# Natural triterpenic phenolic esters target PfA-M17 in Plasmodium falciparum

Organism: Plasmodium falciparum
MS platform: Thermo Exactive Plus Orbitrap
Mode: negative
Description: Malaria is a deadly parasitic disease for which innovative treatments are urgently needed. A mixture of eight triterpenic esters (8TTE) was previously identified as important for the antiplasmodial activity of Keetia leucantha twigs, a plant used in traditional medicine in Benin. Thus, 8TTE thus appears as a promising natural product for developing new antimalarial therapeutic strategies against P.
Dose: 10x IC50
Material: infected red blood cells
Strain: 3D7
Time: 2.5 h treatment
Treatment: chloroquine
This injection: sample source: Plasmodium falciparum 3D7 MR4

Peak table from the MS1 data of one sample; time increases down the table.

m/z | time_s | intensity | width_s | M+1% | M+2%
298.237 | 1224 | 1.0e6 | 8 | 19 | -
364.259 | 1224 | 6.8e5 | 5 | - | -
297.151 | 1224 | 5.3e5 | 7 | - | -
263.164 | 1224 | 9.2e5 | 12 | - | -
400.269 | 1224 | 5.4e5 | 11 | - | -
265.180 | 1224 | 4.8e5 | 5 | - | -
430.363 | 1224 | 4.1e5 | 6 | - | -
459.367 | 1224 | 3.2e5 | 4 | - | -
419.290 | 1226 | 1.7e6 | 11 | - | -
474.389 | 1226 | 9.0e5 | 6 | 28 | -
414.332 | 1226 | 8.7e5 | 6 | 22 | -
321.217 | 1226 | 5.8e5 | 6 | - | -
436.268 | 1226 | 5.4e5 | 9 | - | -
404.279 | 1226 | 3.9e5 | 5 | - | -
289.154 | 1226 | 3.9e5 | 5 | - | -
362.232 | 1226 | 3.6e5 | 6 | - | -
494.394 | 1226 | 3.6e5 | 10 | - | -
254.248 | 1227 | 8.3e5 | 5 | - | -
344.298 | 1227 | 6.3e5 | 5 | - | -
450.345 | 1227 | 6.2e5 | 6 | - | -
368.242 | 1227 | 3.6e6 | 6 | 22 | -
355.295 | 1227 | 1.7e6 | 8 | 22 | -
404.219 | 1227 | 3.3e5 | 4 | - | -
397.305 | 1228 | 3.4e6 | 7 | 23 | -
279.206 | 1228 | 7.6e5 | 8 | - | -
310.237 | 1228 | 5.7e5 | 10 | - | -
414.368 | 1228 | 3.6e5 | 7 | - | -
362.268 | 1228 | 3.3e5 | 5 | - | -
436.288 | 1228 | 3.3e5 | 12 | - | -
454.352 | 1228 | 3.1e5 | 14 | - | -
407.290 | 1228 | 2.6e6 | 6 | 23 | -
393.347 | 1228 | 1.2e6 | 11 | 24 | -
373.261 | 1228 | 7.2e5 | 6 | - | -
389.243 | 1228 | 4.3e5 | 6 | - | -
251.164 | 1228 | 3.8e5 | 3 | - | -
467.310 | 1229 | 1.1e6 | 8 | 27 | -
337.285 | 1229 | 9.6e5 | 7 | 22 | -
694.534 | 1229 | 7.3e5 | 4 | 40 | -
537.388 | 1229 | 6.2e5 | 14 | 30 | -
428.263 | 1229 | 5.6e5 | 11 | - | -
678.539 | 1229 | 5.0e5 | 3 | - | -
475.316 | 1229 | 4.4e5 | 12 | - | -
427.235 | 1229 | 4.2e5 | 4 | - | -
295.238 | 1229 | 4.0e5 | 6 | - | -
348.264 | 1229 | 3.4e5 | 11 | - | -
748.544 | 1229 | 3.3e5 | 3 | - | -
755.623 | 1229 | 3.2e5 | 3 | - | -
278.175 | 1229 | 3.2e5 | 11 | - | -
414.296 | 1229 | 2.1e6 | 7 | 19 | -
446.272 | 1229 | 1.2e6 | 5 | - | -
706.534 | 1229 | 8.6e5 | 3 | 41 | -
640.488 | 1229 | 8.2e5 | 5 | 39 | -
401.256 | 1229 | 6.7e5 | 8 | - | -
445.275 | 1229 | 5.6e5 | 5 | - | -
402.265 | 1229 | 5.1e5 | 5 | - | -
387.248 | 1229 | 4.0e5 | 5 | - | -
320.198 | 1229 | 3.8e5 | 5 | - | -
414.248 | 1229 | 3.8e5 | 7 | - | -
625.477 | 1229 | 3.7e5 | 3 | - | -
764.575 | 1229 | 3.6e5 | 3 | - | -
280.227 | 1229 | 3.2e5 | 5 | - | -
692.519 | 1229 | 3.1e5 | 5 | - | -
371.326 | 1230 | 9.3e5 | 5 | 27 | -
710.529 | 1230 | 4.6e5 | 5 | 42 | -
437.373 | 1230 | 3.5e5 | 5 | - | -
447.321 | 1231 | 4.4e5 | 7 | - | -
480.342 | 1231 | 3.7e5 | 24 | - | -
346.237 | 1231 | 5.7e5 | 6 | - | -
471.342 | 1231 | 5.6e5 | 11 | - | -
305.174 | 1231 | 5.1e5 | 5 | - | -
322.237 | 1232 | 1.3e6 | 10 | 18 | -
447.305 | 1232 | 6.3e5 | 8 | - | -
535.373 | 1232 | 6.0e5 | 6 | 36 | -
353.316 | 1232 | 4.2e5 | 6 | - | -
300.217 | 1232 | 1.6e6 | 6 | 17 | -
455.420 | 1232 | 1.6e6 | 11 | 30 | -
526.456 | 1232 | 1.1e6 | 11 | 31 | -
479.310 | 1232 | 8.1e5 | 28 | 27 | -
265.227 | 1232 | 5.3e5 | 6 | - | -
403.271 | 1232 | 4.1e5 | 16 | - | -
481.399 | 1233 | 1.3e6 | 13 | 31 | -
389.279 | 1233 | 1.1e6 | 6 | 26 | -
256.191 | 1233 | 1.0e6 | 5 | - | -
477.331 | 1233 | 8.0e5 | 14 | 25 | -
341.279 | 1233 | 2.9e6 | 6 | 19 | -
451.352 | 1233 | 8.2e5 | 10 | - | -
377.256 | 1233 | 5.3e5 | 6 | - | -
429.367 | 1233 | 4.5e5 | 10 | - | -
346.258 | 1234 | 3.7e6 | 6 | 18 | -
484.410 | 1234 | 1.9e6 | 7 | 28 | -
416.263 | 1234 | 1.4e6 | 7 | 22 | -
366.263 | 1234 | 7.4e5 | 15 | 21 | -
402.284 | 1234 | 4.1e5 | 10 | - | -
262.180 | 1235 | 1.4e6 | 5 | 18 | -
454.327 | 1235 | 8.7e5 | 7 | 26 | -
333.238 | 1235 | 5.3e5 | 5 | - | -
327.264 | 1235 | 5.1e5 | 7 | - | -
473.276 | 1235 | 3.3e5 | 6 | - | -
461.321 | 1235 | 4.6e5 | 5 | - | -
392.243 | 1236 | 8.9e5 | 6 | - | -
